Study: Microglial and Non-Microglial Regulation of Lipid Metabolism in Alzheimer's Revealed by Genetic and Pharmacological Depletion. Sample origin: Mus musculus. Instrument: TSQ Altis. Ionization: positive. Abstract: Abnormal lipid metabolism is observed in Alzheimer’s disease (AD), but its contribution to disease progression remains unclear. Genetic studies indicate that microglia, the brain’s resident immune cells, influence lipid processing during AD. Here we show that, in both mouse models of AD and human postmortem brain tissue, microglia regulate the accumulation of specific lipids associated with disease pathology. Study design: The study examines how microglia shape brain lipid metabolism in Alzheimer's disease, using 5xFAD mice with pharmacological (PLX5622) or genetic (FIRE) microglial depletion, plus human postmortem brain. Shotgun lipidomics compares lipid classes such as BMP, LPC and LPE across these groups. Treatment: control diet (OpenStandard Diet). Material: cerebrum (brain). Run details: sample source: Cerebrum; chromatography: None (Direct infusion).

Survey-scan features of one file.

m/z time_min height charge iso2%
871.6 6.43 4.8e4 - -
612.1 6.43 4.8e4 - -
988.2 6.43 4.6e4 - -
904.7 6.43 4.6e4 - -
928.9 6.43 4.3e4 - -
987.2 6.43 4.2e4 - -
647.5 6.44 1.0e5 - -
638.6 6.44 7.4e4 - -
849.8 6.44 7.4e4 - -
638.0 6.44 6.8e4 - -
705.9 6.44 6.2e4 - -
882.8 6.44 6.1e4 - -
993.6 6.44 3.5e4 - -
698.4 6.45 8.6e4 - -
658.6 6.45 5.8e4 - -
897.8 6.45 5.4e4 - -
884.3 6.45 3.8e4 - -
925.1 6.47 1.1e5 - -
651.8 6.47 7.1e4 - -
601.1 6.47 6.1e4 - -
895.2 6.47 6.0e4 - -
677.8 6.47 5.8e4 - -
646.5 6.47 5.5e4 - -
939.0 6.47 4.6e4 - -
966.9 6.47 4.0e4 - -
904.0 6.47 3.5e4 - -
785.8 6.48 1.2e5 - -
726.0 6.48 8.1e4 - -
899.9 6.48 7.2e4 - -
661.3 6.48 6.5e4 - -
911.0 6.48 6.2e4 - -
645.0 6.48 6.2e4 - -
944.6 6.48 5.8e4 - -
981.5 6.48 4.2e4 - -
911.4 6.48 4.1e4 - -
908.9 6.48 4.1e4 - -
672.9 6.49 9.1e4 - -
603.4 6.49 6.5e4 - -
867.6 6.49 5.7e4 - -
932.6 6.49 5.4e4 - -
